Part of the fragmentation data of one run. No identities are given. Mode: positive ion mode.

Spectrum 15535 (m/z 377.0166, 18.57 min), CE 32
m/z, height
67.9352, 7.3
90.9767, 12.7
202.1550, 6.1
202.8738, 23.6
203.8768, 7.8
218.8676, 13.2
220.8833, 11.6
260.9344, 10.0
278.9432, 22.3
296.9549, 32.9
298.9508, 10.4
302.8008, 14.7
303.3632, 7.2
310.9686, 11.3
312.3737, 16.0
314.9630, 12.3
316.7282, 6.0
316.9613, 17.6
317.3869, 8.4
320.3783, 7.8
321.3764, 13.2
328.4023, 20.1
331.1767, 11.7
337.4105, 15.6
339.4084, 8.8
340.4039, 28.1
346.9242, 10.7
348.4105, 25.0
348.9147, 11.9
349.4081, 100.0
358.4146, 13.4

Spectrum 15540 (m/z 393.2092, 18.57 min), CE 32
m/z, height
80.9476, 1.5
113.9633, 1.1
149.0603, 1.9
149.8489, 1.1
266.9819, 1.9
271.2773, 1.7
349.4039, 2.3
393.2068, 100.0

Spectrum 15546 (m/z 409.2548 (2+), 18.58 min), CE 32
m/z, height
71.0731, 3.6
86.0965, 38.8
95.0856, 3.2
125.0004, 12.1
155.9617, 5.8
163.0154, 17.4
171.9939, 4.8
174.9902, 4.1
181.0262, 4.9
184.0738, 12.6
185.0107, 3.8
186.0091, 4.8
189.0071, 5.0
190.0029, 10.1
200.0236, 3.6
204.0203, 5.4
226.0429, 2.9
240.0560, 4.2
240.1000, 3.1
242.0734, 3.3
260.0832, 3.6
332.1788, 3.8
336.1532, 4.2
337.1746, 3.3
338.1690, 6.4
339.1816, 4.0
340.1809, 53.8
341.1824, 9.7
358.1882, 7.3
372.2081, 5.1
409.2600, 4.1
419.2520, 7.7
478.3286, 100.0
479.3312, 20.8
480.3332, 4.4
504.3445, 12.0

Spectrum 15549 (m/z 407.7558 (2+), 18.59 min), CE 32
m/z, height
57.0703, 2.9
69.0701, 2.6
71.0730, 2.9
71.0857, 3.3
72.9372, 3.0
86.0965, 39.2
95.0855, 4.3
104.1069, 4.4
125.0008, 12.8
163.0157, 14.9
181.0252, 3.1
184.0735, 40.8
240.0988, 2.1
256.0019, 4.1
259.0026, 2.8
288.6428, 2.2
323.2426, 5.1
329.1771, 6.6
333.1550, 4.7
335.1653, 24.9
336.1841, 24.2
337.1833, 67.0
338.1851, 10.1
341.2557, 4.2
354.1942, 5.4
355.1932, 28.0
356.1946, 4.4
369.2094, 7.9
398.2738, 2.4
398.7689, 15.5
399.2721, 5.0
419.2593, 9.6
478.3299, 100.0
479.3363, 22.1
504.3465, 10.1
505.3587, 2.6

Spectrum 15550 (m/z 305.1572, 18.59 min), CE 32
m/z, height
51.9403, 10.0
67.9352, 18.2
68.9428, 2.5
71.0489, 1.7
83.9300, 1.7
84.9381, 5.2
90.9763, 1.7
102.9481, 4.3
144.9582, 2.1
183.8566, 2.9
184.8647, 3.4
185.8704, 2.5
200.8594, 2.6
201.8657, 19.5
202.8734, 49.0
203.8805, 15.2
204.8816, 1.9
216.8905, 8.1
217.8577, 4.5
218.8683, 59.9
219.8746, 20.4
220.8841, 73.8
221.8839, 7.6
230.8660, 5.0
232.8836, 4.8
234.8993, 12.3
236.8782, 2.7
242.9051, 10.3
248.8786, 2.2
272.9535, 2.4
276.8558, 3.7
276.9457, 2.1
277.8513, 2.5
290.9630, 20.6
291.9648, 1.9
305.1582, 100.0

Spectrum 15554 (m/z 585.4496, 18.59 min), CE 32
m/z, height
56.9388, 1.6
65.0455, 4.3
65.0525, 2.6
167.0369, 1.7
242.1268, 4.2
243.1358, 10.7
293.0509, 1.5
510.3912, 4.8
511.3702, 10.0
529.3892, 5.3
539.4451, 3.7
552.4499, 18.7
567.4329, 7.8
585.4505, 100.0

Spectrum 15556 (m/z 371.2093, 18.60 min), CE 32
m/z, height
131.0007, 13.9
143.0002, 8.6
167.0361, 9.0
170.9951, 17.7
174.9907, 19.3
181.0523, 12.2
184.8641, 9.3
185.0118, 31.7
189.0061, 38.9
199.0279, 19.5
202.8737, 66.6
203.0227, 29.0
203.8786, 13.3
213.0414, 8.8
218.8689, 37.3
219.8704, 8.3
220.8839, 41.4
230.8732, 9.9
285.0126, 9.2
286.9326, 12.5
292.9231, 15.0
304.9414, 95.9
305.9428, 10.8
310.9328, 59.5
311.2957, 30.5
312.2974, 11.1
322.9529, 100.0
323.9538, 10.1
324.9477, 14.7
328.9490, 17.4
336.9685, 14.5
337.1694, 16.7
339.1838, 35.7
340.9607, 9.3
342.8911, 13.8
357.1996, 9.3

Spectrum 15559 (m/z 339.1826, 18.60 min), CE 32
m/z, height
51.9402, 7.6
67.9350, 12.8
83.9298, 7.5
84.9381, 11.7
127.9561, 7.8
131.0002, 11.3
144.9589, 8.5
170.9951, 13.1
174.9899, 17.7
181.0514, 7.6
184.8642, 8.3
185.0115, 23.1
189.0057, 37.8
199.0270, 13.1
201.8664, 12.3
202.8736, 94.6
203.0212, 18.8
203.8770, 18.7
216.8904, 11.8
218.8682, 56.2
219.8723, 12.4
220.8843, 91.6
221.8826, 9.8
222.8831, 7.5
230.8675, 12.0
234.8982, 10.1
292.9164, 23.6
304.9417, 68.2
305.9409, 8.4
310.9303, 100.0
311.9308, 9.8
322.9524, 88.9
323.9529, 9.8
324.9482, 8.2
328.9415, 38.6
336.9694, 7.7

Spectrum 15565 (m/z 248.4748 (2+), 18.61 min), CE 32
m/z, height
57.0705, 13.9
88.8411, 9.3
96.9373, 17.9
99.0435, 12.9
115.0750, 17.6
128.9646, 9.8
146.9748, 35.2
147.9906, 40.3
152.9850, 16.0
159.0648, 57.8
161.0941, 10.9
174.9962, 11.0
186.0077, 22.0
188.0235, 66.1
189.0068, 32.9
190.9959, 10.7
193.9938, 14.8
202.0347, 15.0
203.0274, 16.0
216.0172, 11.4
216.0915, 13.2
217.0106, 12.8
220.0432, 13.7
220.4425, 57.9
220.9441, 18.6
227.4514, 100.0
227.9538, 45.9
229.4490, 26.1
233.1530, 17.2
234.0279, 35.5
234.4578, 13.9
235.0213, 13.2
236.4581, 51.5
241.8609, 14.8
285.0335, 11.2
289.9167, 18.2

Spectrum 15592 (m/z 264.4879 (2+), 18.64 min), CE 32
m/z, height
57.9352, 4.5
72.9373, 3.8
74.9375, 7.3
96.9380, 9.4
106.9597, 3.7
114.9484, 4.1
128.9638, 7.8
135.9719, 5.8
136.9530, 2.9
146.9748, 16.0
201.8664, 3.9
203.8807, 3.5
208.8832, 5.1
209.8765, 6.1
210.8799, 5.3
211.4393, 3.3
218.4479, 5.9
218.8684, 3.1
220.4438, 24.0
220.9451, 7.8
224.8800, 3.3
225.4557, 3.8
226.9572, 3.7
227.4515, 100.0
227.9517, 33.6
229.4491, 12.5
229.9503, 4.2
234.4593, 39.6
234.9599, 14.4
236.4569, 40.6
236.9563, 15.1
241.8609, 5.4
243.4640, 14.7
243.9630, 6.5
271.9072, 4.0
289.9168, 14.6

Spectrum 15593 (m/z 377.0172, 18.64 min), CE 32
m/z, height
83.0852, 5.4
111.0295, 5.2
112.9297, 6.2
202.8718, 15.7
217.8562, 7.7
218.8691, 13.6
220.8845, 10.5
230.8797, 6.9
260.9345, 10.0
278.9417, 17.5
290.9591, 8.1
296.9512, 35.6
298.9494, 11.0
302.7961, 10.2
308.9725, 8.3
310.9690, 14.3
312.3768, 9.8
314.9640, 13.8
316.9607, 17.6
321.3821, 17.8
328.4011, 22.3
331.1774, 9.3
334.3969, 9.2
335.8747, 8.3
337.4075, 13.6
340.4034, 19.9
348.4139, 33.2
348.9105, 20.2
349.4073, 100.0
349.9145, 8.9
356.4159, 7.9
357.4163, 7.6
357.9186, 10.6
358.4138, 25.3

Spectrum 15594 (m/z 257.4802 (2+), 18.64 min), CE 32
m/z, height
60.2720, 6.5
67.9350, 10.2
80.9481, 27.7
82.9449, 10.9
87.0811, 7.5
107.0865, 7.3
125.0277, 30.6
140.0679, 9.2
146.9741, 9.2
166.9456, 10.1
176.7320, 6.5
180.9605, 62.5
182.9405, 9.4
184.9548, 9.0
194.9774, 37.9
196.9565, 70.7
197.9558, 10.4
199.8773, 12.2
200.8953, 9.4
200.9543, 8.0
201.8804, 9.9
202.8858, 46.8
203.8834, 12.3
210.9723, 100.0
214.9676, 10.0
216.8781, 10.5
217.8828, 27.4
218.8822, 34.1
219.8805, 14.9
220.8880, 10.8
224.9882, 26.5
225.0755, 13.0
227.4532, 19.7
228.9833, 8.7
232.8945, 9.3
243.0002, 19.3

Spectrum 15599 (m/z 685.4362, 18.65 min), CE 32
m/z, height
80.9482, 1.2
184.0757, 1.2
249.1371, 1.0
317.2115, 1.0
685.4347, 100.0

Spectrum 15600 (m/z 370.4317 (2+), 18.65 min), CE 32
m/z, height
67.9346, 5.4
80.9481, 13.2
90.9769, 6.3
109.1022, 5.5
184.8639, 6.3
189.0070, 6.6
202.8737, 68.5
218.8674, 29.9
220.8842, 28.9
230.8724, 8.2
234.8962, 5.4
274.9145, 5.7
286.9291, 20.8
292.9203, 21.1
304.9418, 100.0
310.9321, 54.3
311.2957, 57.8
318.9562, 8.1
322.9527, 96.5
324.9523, 25.5
325.8878, 5.2
326.3929, 6.6
328.9424, 15.2
333.3922, 8.2
335.3929, 12.1
335.8962, 8.4
336.9688, 15.0
339.1804, 5.4
340.9628, 10.3
341.8937, 6.8
342.4050, 22.4
342.8827, 18.4
342.9698, 8.3
349.4114, 16.0
349.9094, 10.4
702.4166, 5.1

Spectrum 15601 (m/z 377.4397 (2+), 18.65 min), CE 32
m/z, height
80.9478, 11.1
90.9773, 11.5
146.9735, 5.6
202.8738, 9.8
203.8758, 5.5
260.9341, 9.1
278.9454, 21.0
281.3715, 9.0
281.8731, 5.8
296.9529, 23.4
302.7906, 10.2
310.9704, 8.1
312.3748, 9.7
314.9643, 8.2
316.9601, 14.6
321.3770, 13.5
325.3837, 6.4
328.4036, 21.5
328.8998, 10.7
331.1806, 11.9
331.3995, 13.2
337.4047, 10.3
337.9084, 6.2
340.4028, 40.0
340.9064, 17.7
346.9214, 7.4
347.4149, 14.7
347.9161, 6.3
348.9152, 9.4
349.4078, 100.0
349.9075, 61.2
356.4182, 25.3
356.9184, 13.8
358.4143, 24.5
358.9160, 15.2
362.9008, 9.1

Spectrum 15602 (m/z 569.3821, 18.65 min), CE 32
m/z, height
244.1449, 66.5
257.1513, 28.4
457.2494, 96.1
512.3828, 55.3
513.3938, 100.0
541.4572, 29.3

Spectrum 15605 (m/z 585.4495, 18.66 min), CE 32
m/z, height
52.9328, 1.5
65.0456, 3.1
65.0525, 2.4
90.0496, 2.0
162.9339, 1.5
175.0733, 1.8
179.1044, 3.2
203.0684, 2.4
235.1689, 2.8
241.1549, 4.1
242.1266, 8.6
243.1356, 26.6
257.1532, 1.7
263.1956, 1.8
263.8454, 1.4
275.2737, 1.7
277.2141, 1.7
291.2265, 1.4
302.8075, 2.2
305.2451, 1.6
319.2599, 1.8
363.2852, 1.8
473.3281, 2.1
500.3883, 2.5
510.3735, 10.4
511.3751, 20.0
522.6321, 1.9
529.3912, 12.2
537.4250, 3.3
539.4506, 3.3
552.4518, 39.4
553.4280, 2.0
567.4421, 15.4
585.4490, 100.0

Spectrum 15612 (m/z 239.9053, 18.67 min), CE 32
m/z, height
80.9479, 7.8
89.0592, 11.9
90.9767, 100.0
105.0331, 13.4
131.1172, 16.8
145.9677, 8.9
147.9908, 60.1
149.9859, 7.6
175.9857, 18.9
193.9950, 17.8
199.8889, 11.4
200.8948, 12.3
205.9872, 8.4
207.0997, 8.6
211.9877, 18.3
214.9114, 7.7
226.0016, 8.8
229.1485, 6.8

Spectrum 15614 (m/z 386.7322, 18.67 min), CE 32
m/z, height
80.9477, 57.9
87.0804, 70.6
297.1702, 100.0
302.8081, 84.8
355.0746, 68.9

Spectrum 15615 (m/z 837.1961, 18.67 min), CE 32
m/z, height
70.9568, 2.2
73.0470, 4.4
86.0963, 13.6
124.9385, 3.3
125.0011, 7.7
167.9801, 3.2
184.0361, 5.1
184.0734, 100.0
185.0768, 14.4
186.0784, 7.6
207.9979, 3.7
299.0575, 2.7
301.0659, 2.3
357.0644, 3.6
552.2501, 3.4
837.1998, 39.8

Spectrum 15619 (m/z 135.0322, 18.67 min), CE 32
m/z, height
57.9353, 7.5
58.9429, 58.3
59.9407, 48.2
70.9795, 3.1
74.9376, 19.0
75.9356, 23.0
75.9456, 15.0
76.9437, 2.3
76.9530, 4.8
77.9512, 23.4
86.0967, 9.0
87.1001, 38.1
88.9534, 30.8
89.9511, 3.6
91.9299, 7.1
91.9408, 51.9
91.9666, 16.2
92.9376, 4.5
92.9484, 22.3
93.9456, 5.9
102.9337, 5.4
103.9303, 6.6
104.9484, 100.0
106.9644, 47.4
108.9429, 2.6
116.9599, 8.4
117.1123, 2.5
118.9646, 2.5
120.9431, 21.0
121.9407, 18.5
122.9581, 2.8

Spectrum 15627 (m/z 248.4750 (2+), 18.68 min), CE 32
m/z, height
57.0703, 9.7
80.9479, 9.5
96.9378, 17.6
99.0439, 16.1
115.0761, 18.2
116.9848, 10.1
128.9646, 13.4
146.9743, 42.1
147.9906, 32.9
159.0648, 54.1
171.9915, 9.4
175.9856, 11.7
186.0059, 18.7
188.0228, 64.7
189.0070, 13.9
190.0092, 9.4
202.0362, 11.9
203.0254, 15.3
204.0204, 11.4
207.8754, 9.4
208.8824, 9.5
216.0217, 12.4
217.0087, 12.6
218.4466, 9.6
220.4438, 43.5
220.9447, 17.6
226.9574, 11.4
227.4518, 100.0
227.9519, 40.2
229.4481, 20.0
233.1545, 29.4
234.0299, 31.8
235.0183, 17.3
236.4569, 37.9
236.9564, 17.9
289.9185, 23.8

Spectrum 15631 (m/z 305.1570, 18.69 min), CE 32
m/z, height
51.9403, 10.4
67.9351, 17.8
68.9426, 2.3
83.9294, 2.0
84.9378, 5.0
90.9761, 1.7
102.9480, 3.9
144.9589, 2.2
183.8562, 1.9
184.8609, 3.3
185.8699, 2.3
200.8577, 2.8
201.8656, 18.9
202.8735, 47.4
203.8797, 15.0
204.8826, 2.1
216.8905, 8.1
217.8593, 5.3
218.8682, 54.4
219.8748, 18.9
220.8840, 70.0
221.8836, 7.6
230.8661, 5.8
232.8818, 4.7
234.8999, 11.3
236.8785, 2.4
242.9051, 10.3
248.8765, 1.8
258.8436, 1.7
272.9515, 3.0
276.8496, 3.9
276.9467, 1.8
277.8539, 2.9
290.9625, 21.8
291.9628, 2.0
305.1580, 100.0

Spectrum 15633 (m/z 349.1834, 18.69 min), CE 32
m/z, height
64.9771, 1.5
80.9479, 1.3
82.9438, 1.5
139.0153, 1.8
196.9708, 1.0
199.8734, 1.7
200.8786, 6.1
201.8853, 1.1
214.8958, 0.9
216.8733, 5.2
217.8835, 1.0
218.8909, 6.3
268.9931, 1.1
272.9831, 7.1
302.9466, 6.7
320.9596, 8.8
338.9600, 0.9
349.1828, 100.0

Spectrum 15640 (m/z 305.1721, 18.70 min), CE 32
m/z, height
51.9403, 16.4
67.9351, 25.2
68.9428, 3.3
83.9293, 2.3
84.9374, 8.7
90.9769, 2.8
102.9479, 6.2
114.9481, 2.3
144.9590, 2.4
184.8625, 5.6
185.8710, 3.8
200.8585, 4.1
201.8658, 30.6
202.8734, 73.1
203.8795, 21.4
204.8859, 2.2
215.8784, 2.4
216.8897, 12.1
217.8568, 6.1
218.8684, 81.0
219.8753, 26.8
220.8840, 100.0
221.8839, 8.6
230.8658, 8.7
232.8826, 4.9
234.8999, 15.2
236.8802, 3.3
242.9051, 14.5
248.8764, 2.3
258.8429, 2.3
272.9497, 6.8
276.8515, 6.0
277.8520, 5.0
290.9631, 29.4
291.9628, 3.7
294.9582, 2.4

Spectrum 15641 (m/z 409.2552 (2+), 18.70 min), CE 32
m/z, height
73.2720, 11.1
74.9473, 13.1
78.9738, 10.4
80.9478, 31.1
82.9444, 14.6
86.0967, 39.0
184.0739, 27.5
223.8951, 14.1
302.7965, 33.2
340.1800, 37.8
358.1913, 16.1
362.9060, 14.4
394.9196, 14.0
425.7502, 13.0
478.3347, 100.0
479.3279, 16.8

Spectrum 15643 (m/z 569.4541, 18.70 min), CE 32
m/z, height
80.9478, 9.6
83.1145, 5.9
302.8018, 7.1
513.4018, 10.1
541.4590, 9.8
569.4510, 100.0

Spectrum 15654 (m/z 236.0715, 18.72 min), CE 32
m/z, height
51.9404, 13.6
67.9352, 8.2
75.9354, 9.3
80.9480, 8.1
82.9455, 8.0
83.9299, 14.5
89.9515, 7.7
90.9768, 9.3
104.9482, 7.7
105.0334, 15.4
106.9437, 10.2
106.9642, 14.8
107.9617, 100.0
108.9596, 19.4
109.9580, 7.2
118.9436, 6.9
119.9515, 9.6
121.9774, 7.5
125.9719, 40.4
127.9681, 16.5
130.9431, 13.8
139.9879, 6.1
146.0118, 7.8
155.9949, 6.2
174.0061, 72.0
175.9967, 17.1
176.0222, 42.7
181.9254, 6.8
189.9577, 9.5
190.0414, 6.5
193.9990, 10.6
207.9675, 14.5
208.0481, 10.9
221.9543, 16.3
221.9920, 5.9
222.0309, 6.8

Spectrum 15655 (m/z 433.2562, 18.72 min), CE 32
m/z, height
80.9478, 5.0
90.9764, 3.2
158.9636, 1.3
217.0744, 1.1
272.7386, 1.4
310.9333, 1.4
404.9131, 2.6
433.2579, 100.0

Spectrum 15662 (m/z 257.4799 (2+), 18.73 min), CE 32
m/z, height
51.9406, 7.4
67.9351, 9.3
80.9481, 29.9
87.0806, 8.9
125.0267, 37.0
140.0684, 14.7
144.9599, 7.1
145.9674, 10.8
146.9769, 9.3
166.8613, 7.1
166.9474, 11.9
180.9615, 77.1
181.9632, 7.4
182.9415, 17.4
194.9768, 37.1
196.9574, 70.9
197.9583, 10.2
199.8750, 10.3
200.8975, 13.0
202.8857, 48.1
203.8833, 11.6
210.9718, 100.0
211.9729, 9.2
214.9646, 10.8
216.8970, 8.3
217.8847, 26.5
218.8817, 29.9
219.8835, 19.6
220.4501, 10.8
220.8848, 7.6
224.9883, 32.4
225.0733, 8.3
227.4539, 11.1
228.9870, 8.6
236.4601, 10.2
243.0011, 13.9

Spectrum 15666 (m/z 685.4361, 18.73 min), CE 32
m/z, height
61.9841, 0.9
80.9478, 1.2
126.0546, 1.6
168.0673, 1.0
184.0730, 1.5
186.0790, 1.3
204.0864, 1.7
209.8875, 1.0
264.2682, 2.2
279.9978, 1.3
317.2091, 2.3
685.4324, 100.0

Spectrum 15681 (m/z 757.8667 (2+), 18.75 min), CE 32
m/z, height
125.0013, 5.2
146.9818, 7.1
184.0735, 100.0
203.8806, 4.6
290.7968, 3.8
291.8036, 7.0
302.8031, 5.5
303.8063, 6.6
307.8034, 7.4
372.7112, 6.0
374.7306, 6.7
397.9075, 5.1
404.7444, 4.3
405.8752, 6.9
435.9252, 9.0
439.9143, 13.0
453.9223, 9.0
467.9155, 4.9
536.8599, 4.6
538.8810, 4.0
552.8796, 3.7
568.8829, 6.2
582.8704, 4.2
584.9055, 12.4
594.9074, 17.5
596.8885, 15.1
597.9118, 5.5
598.8925, 47.8
599.8876, 10.7
612.9039, 22.8
613.9119, 4.0
743.8610, 4.3
757.8633, 40.9
771.8641, 4.3
916.8314, 14.0
917.8185, 9.4

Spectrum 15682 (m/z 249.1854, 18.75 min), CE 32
m/z, height
67.9352, 0.7
72.9365, 1.0
96.9380, 2.2
105.0332, 0.8
115.0761, 1.5
116.9847, 1.1
120.9791, 1.0
128.9644, 0.9
131.0014, 0.7
145.9674, 1.2
146.9743, 2.8
147.0910, 0.8
147.9908, 2.9
152.9844, 1.2
161.0957, 1.4
163.0392, 1.1
189.0084, 3.1
190.0154, 0.7
190.9424, 0.8
193.9946, 1.1
201.8654, 1.2
203.8820, 1.2
209.8779, 1.0
217.0115, 1.4
218.8658, 0.8
219.1403, 1.1
220.9452, 2.1
227.9513, 3.4
233.1539, 10.0
235.0151, 2.2
241.8630, 1.1
249.1861, 100.0

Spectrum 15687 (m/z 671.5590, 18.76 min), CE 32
m/z, height
80.9478, 5.2
113.9695, 3.7
437.1390, 3.7
671.5607, 100.0

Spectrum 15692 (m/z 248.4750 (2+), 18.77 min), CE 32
m/z, height
67.9356, 7.4
74.2244, 6.2
96.9381, 18.3
97.4139, 6.2
99.0438, 15.1
99.0802, 6.9
114.9479, 8.3
115.0755, 10.1
144.9577, 9.8
146.9755, 29.6
147.9912, 27.9
159.0648, 43.8
186.0076, 20.4
188.0214, 51.0
188.0915, 8.3
189.0086, 21.0
189.9411, 8.0
202.0352, 9.3
216.0225, 12.4
217.0107, 13.9
218.8708, 11.4
220.0412, 14.7
220.4435, 46.4
220.9459, 9.4
227.4518, 100.0
227.9532, 33.6
229.4492, 22.0
233.1574, 14.5
234.0306, 24.3
236.4575, 32.3
236.9603, 16.6
243.4624, 7.4
289.9190, 16.8
353.9330, 7.3

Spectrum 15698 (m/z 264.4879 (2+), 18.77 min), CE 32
m/z, height
57.9350, 5.5
72.9372, 3.8
74.9375, 7.3
96.9377, 9.2
106.9597, 3.6
114.9485, 4.1
128.9642, 7.4
135.9706, 3.8
146.9744, 18.8
203.8816, 5.2
206.8694, 3.6
208.8830, 3.6
209.8772, 6.4
210.8784, 6.8
218.4474, 6.7
219.8738, 3.2
220.4438, 23.6
220.9461, 6.5
224.8801, 3.4
226.9553, 4.5
227.4516, 100.0
227.9523, 32.6
229.4489, 11.3
229.9518, 4.3
234.4594, 44.0
234.9598, 13.9
236.4571, 41.1
236.9559, 15.6
241.4677, 3.1
241.8615, 5.0
243.4643, 16.0
243.9635, 8.0
249.8719, 3.0
271.9091, 4.5
289.9164, 14.7
290.9189, 3.7

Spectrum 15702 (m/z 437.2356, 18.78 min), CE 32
m/z, height
73.0468, 1.6
80.9475, 2.8
90.0340, 1.5
100.9453, 1.7
142.9367, 1.9
203.8797, 2.6
218.8649, 2.0
220.8860, 1.8
302.7944, 2.7
306.1904, 1.7
343.7773, 1.7
437.2345, 100.0

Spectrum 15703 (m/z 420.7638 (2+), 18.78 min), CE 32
m/z, height
71.0854, 36.4
80.9480, 100.0
85.1013, 43.3
86.0962, 64.0
88.2199, 35.0
124.9999, 38.1
149.0237, 92.2
149.0595, 87.9
150.0271, 44.8
203.8798, 38.2
298.3107, 43.8
335.1676, 36.1
337.1882, 48.9
364.8144, 40.5
451.9728, 38.0
504.3415, 89.5
605.2391, 37.9

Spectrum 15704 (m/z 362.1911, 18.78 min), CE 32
m/z, height
80.9478, 78.2
81.9458, 22.9
82.9456, 23.9
90.9766, 97.9
96.9379, 31.5
147.9252, 26.9
155.9608, 37.5
158.9626, 39.7
200.8786, 35.7
216.8736, 60.5
259.9136, 26.8
316.9270, 34.5
334.9359, 100.0
347.9282, 38.7
349.4070, 37.0

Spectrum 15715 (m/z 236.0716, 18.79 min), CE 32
m/z, height
51.9403, 23.4
67.9351, 8.3
75.9359, 7.5
80.9480, 10.1
83.9300, 16.0
86.0969, 9.0
89.9516, 8.0
90.9773, 10.2
101.9406, 8.2
102.9484, 6.8
104.9490, 9.3
105.0337, 12.6
106.9444, 10.4
106.9634, 16.7
107.9618, 100.0
108.9592, 30.9
119.9512, 11.0
120.9603, 6.8
121.9776, 8.0
125.9723, 35.6
127.9681, 13.1
130.9440, 13.7
146.0116, 8.1
174.0063, 77.2
175.9983, 19.9
176.0231, 34.8
181.9261, 7.2
189.9583, 14.8
190.0409, 6.8
193.9987, 15.6
198.9304, 8.6
204.0202, 7.6
207.9676, 17.8
208.0499, 17.0
221.9525, 16.8
222.0322, 7.5

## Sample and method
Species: Homo sapiens
Acquired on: Thermo Q Exactive HF-X Orbitrap
Preparation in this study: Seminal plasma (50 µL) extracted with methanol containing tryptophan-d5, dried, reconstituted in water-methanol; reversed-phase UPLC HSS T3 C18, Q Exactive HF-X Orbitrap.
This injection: clinical group: low semen quality; material: seminal plasma; birth outcome: Not-live birth; seminal quality: LSQ
Data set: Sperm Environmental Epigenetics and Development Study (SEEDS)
